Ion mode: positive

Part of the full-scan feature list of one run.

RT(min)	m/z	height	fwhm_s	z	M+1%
4.76	115.962	1.3e1	8	-	-
4.77	102.088	2.1e1	3	-	-
4.78	801.231	5.8e1	3	-	-
4.78	112.015	1.6e1	6	-	-
4.79	325.106	2.6e1	3	-	-
4.79	143.960	1.4e1	4	-	-
4.80	111.981	2.2e1	4	-	-
4.80	113.962	5.7e1	7	-	-
4.80	596.159	3.1e1	4	-	-
4.80	504.197	1.2e1	2	-	-
4.82	625.189	2.1e1	4	-	-
4.82	394.192	1.7e1	5	-	-
4.83	758.016	3.9e1	4	-	-
4.84	165.054	5.2e1	3	-	-
4.85	833.180	2.5e1	5	-	-
4.86	795.109	6.5e1	4	1	44
4.86	794.132	5.8e1	5	-	-
4.86	793.186	4.1e1	6	-	-
4.86	1263.333	3.3e1	4	1	121
4.86	1572.442	3.3e1	4	-	-
4.87	1512.406	4.7e1	4	-	-
4.87	771.861	4.1e1	3	-	-
4.87	565.153	2.9e1	5	-	-
4.87	1597.322	1.9e1	3	-	-
4.87	799.157	1.9e1	5	-	-
4.88	333.083	3.2e1	3	-	-
4.88	1566.325	2.8e1	3	-	-
4.89	824.629	2.8e1	2	-	-
4.89	785.173	2.6e1	3	-	-
4.89	624.278	2.4e1	10	-	-
4.89	415.071	1.8e1	3	-	-
4.90	770.191	4.4e1	4	-	-
4.92	463.123	6.7e1	3	-	-
4.92	625.168	3.2e1	6	-	-
4.92	706.284	1.3e1	4	-	-
4.93	852.263	1.8e1	5	-	-
4.94	207.064	5.5e1	4	-	-
4.95	130.969	4.4e1	5	-	-
4.96	145.930	1.6e1	5	-	-
4.96	495.128	3.2e1	3	-	-
4.96	582.139	1.6e1	4	-	-
4.97	182.191	6.7e1	4	-	-
4.97	186.955	4.1e1	5	-	-
4.97	581.152	3.8e1	4	-	-
4.97	325.098	3.1e1	3	-	-
4.98	348.074	2.8e1	4	-	-
4.98	111.983	2.1e1	11	-	-
4.99	757.195	1.9e1	3	-	-
5.00	700.186	5.6e1	5	-	-
5.01	596.165	2.1e1	2	-	-
5.02	510.227	5.7e1	2	-	-
5.02	189.092	3.6e1	3	-	-
5.02	371.202	3.2e1	4	-	-
5.02	356.131	1.2e1	3	-	-
5.03	661.180	2.9e1	3	-	-
5.03	594.266	2.7e1	8	-	-
5.03	115.968	1.4e1	5	-	-
5.04	738.118	3.5e1	4	-	-
5.04	540.233	1.2e1	3	-	-
5.06	595.154	5.9e1	5	-	-
5.06	656.193	2.9e1	4	-	-
5.07	590.175	1.9e1	3	-	-
5.07	201.008	1.3e1	4	-	-
5.07	169.978	1.3e1	5	-	-
5.08	185.987	1.3e1	9	-	-
5.11	442.232	2.9e1	3	-	-
5.11	756.189	1.4e1	3	-	-
5.12	838.399	2.6e1	4	3	122
5.12	744.220	4.5e1	4	-	-
5.12	112.017	2.6e1	16	-	-
5.12	358.274	2.1e1	5	-	-
5.13	596.173	3.6e1	4	-	-
5.13	351.080	2.4e1	4	-	-
5.15	594.271	2.4e1	5	-	-
5.17	588.324	4.6e1	3	-	-
5.17	115.964	1.9e1	11	-	-
5.17	100.508	1.3e1	14	-	-
5.19	297.226	2.4e1	3	-	-
5.19	111.984	1.6e1	9	-	-
5.19	110.015	1.3e1	9	-	-
5.20	477.286	2.9e1	3	-	-
5.23	743.206	2.1e1	2	-	-
5.23	123.045	1.6e1	3	-	-
5.24	105.034	3.4e1	3	-	-
5.24	158.002	1.8e1	3	-	-
5.25	862.207	3.0e1	3	-	-
5.25	858.175	2.2e1	4	-	-
5.27	550.233	2.2e1	2	-	-
5.28	1351.322	3.5e1	2	-	-
5.29	592.049	6.6e1	4	-	-
5.29	633.078	3.0e1	3	-	-
5.29	493.662	4.4e1	4	-	-
5.29	1477.371	3.4e1	3	-	-
5.30	1530.306	4.3e1	2	1	145
5.30	1017.240	4.1e1	4	-	-
5.30	509.132	3.2e1	3	-	-
5.30	590.070	2.5e1	5	-	-
5.30	493.463	1.9e1	5	-	-
5.30	758.199	1.8e1	4	-	-
5.30	636.039	1.7e1	5	-	-
5.31	589.072	2.6e1	4	-	-
5.31	593.051	1.9e1	2	-	-
5.31	1322.254	1.2e1	4	-	-
5.32	831.200	2.5e1	5	-	-
5.32	565.159	1.4e1	5	-	-
5.33	508.118	4.9e1	3	-	-
5.33	469.040	3.1e1	6	-	-
5.34	845.198	6.2e1	4	-	-
5.34	799.172	6.1e1	3	1	40
5.34	393.182	4.8e1	3	-	-
5.34	424.098	2.6e1	5	-	-
5.34	182.983	1.4e1	7	-	-
5.35	186.960	3.2e1	5	-	-
5.35	352.096	2.3e1	4	-	-
5.38	112.015	2.2e1	8	-	-
5.39	835.265	5.6e1	3	-	-
5.39	110.014	1.5e1	5	-	-
5.41	130.966	5.3e1	33	-	-
5.41	520.229	2.8e1	6	-	-
5.41	102.091	2.8e1	27	-	-
5.46	491.117	5.2e1	3	-	-
5.46	112.012	3.0e1	8	-	-
5.46	115.965	1.9e1	8	-	-
5.48	130.965	4.4e1	6	-	-
5.48	110.017	2.2e1	6	-	-
5.50	145.932	1.4e1	6	-	-
5.51	154.997	2.5e1	17	-	-
5.51	771.201	5.8e1	4	-	-
5.52	759.218	3.4e1	4	-	-
5.53	671.192	5.4e1	4	-	-
5.53	759.203	4.9e1	4	-	-
5.53	714.194	4.5e1	3	-	-
5.53	641.191	2.7e1	5	-	-
5.54	285.167	3.8e1	3	-	-
5.54	711.174	2.4e1	4	-	-
5.54	492.126	2.2e1	2	-	-
5.55	680.192	1.9e1	6	-	-
5.56	802.221	5.8e1	3	-	-
5.56	715.188	4.9e1	3	-	-
5.56	112.961	1.5e1	5	-	-
5.57	111.984	2.5e1	12	-	-
5.58	110.016	2.4e1	8	-	-
5.58	666.226	1.4e1	4	-	-
5.62	715.174	2.1e1	3	-	-
5.63	468.238	4.1e1	4	-	-
5.63	182.985	1.9e1	5	-	-
5.64	491.126	2.2e1	3	-	-
5.65	111.983	2.4e1	3	-	-
5.65	115.967	2.1e1	5	-	-
5.65	158.004	1.2e1	3	-	-
5.66	772.232	2.0e1	4	-	-
5.67	803.233	4.9e1	5	-	-
5.68	771.229	3.4e1	5	-	-
5.68	437.168	1.7e1	3	-	-
5.68	157.998	1.5e1	6	-	-
5.70	659.159	6.5e1	3	-	-
5.70	102.092	2.6e1	20	-	-
5.71	739.190	2.2e1	4	-	-
5.72	741.198	4.2e1	4	-	-
5.72	711.200	2.0e1	5	-	-
5.72	139.979	1.8e1	5	-	-
5.73	677.371	1.6e1	4	-	-
5.73	110.019	2.1e1	4	-	-
5.73	102.087	1.9e1	7	-	-
5.75	128.952	5.6e1	55	-	-
5.75	186.955	3.5e1	6	-	-
5.75	285.172	2.2e1	5	-	-
5.75	159.963	1.9e1	4	-	-
5.75	100.507	1.8e1	13	-	-
5.75	492.138	1.8e1	4	-	-
5.76	112.018	3.1e1	18	-	-
5.76	492.127	2.5e1	3	-	-
5.77	925.167	1.4e1	6	-	-
5.79	115.964	2.0e1	18	-	-
5.80	580.128	3.9e1	4	-	-
5.81	110.017	1.9e1	6	-	-
5.81	595.307	1.2e1	3	-	-
5.84	182.984	1.7e1	3	-	-
5.84	201.009	1.5e1	6	-	-
5.85	1309.981	2.0e1	4	-	-
5.88	154.993	2.4e1	7	-	-
5.88	112.957	1.2e1	6	-	-
5.88	171.149	1.2e1	3	-	-
5.89	139.038	5.6e1	4	-	-
5.90	237.955	6.7e1	5	-	-
5.90	771.224	1.3e1	4	-	-
5.92	689.209	3.6e1	5	-	-
5.93	128.954	5.7e1	3	-	-
5.93	112.015	3.2e1	29	-	-
5.93	341.137	3.0e1	4	-	-
5.94	340.128	1.9e1	3	-	-
5.94	1278.719	1.7e1	5	-	-
5.95	1137.440	2.5e1	4	-	-
5.95	111.983	1.8e1	6	-	-
5.95	186.954	3.1e1	5	-	-
5.95	182.979	2.1e1	3	-	-
5.96	717.191	2.1e1	5	-	-
5.97	745.186	1.5e1	5	-	-
5.98	687.187	4.3e1	4	-	-
5.98	102.089	2.5e1	7	-	-
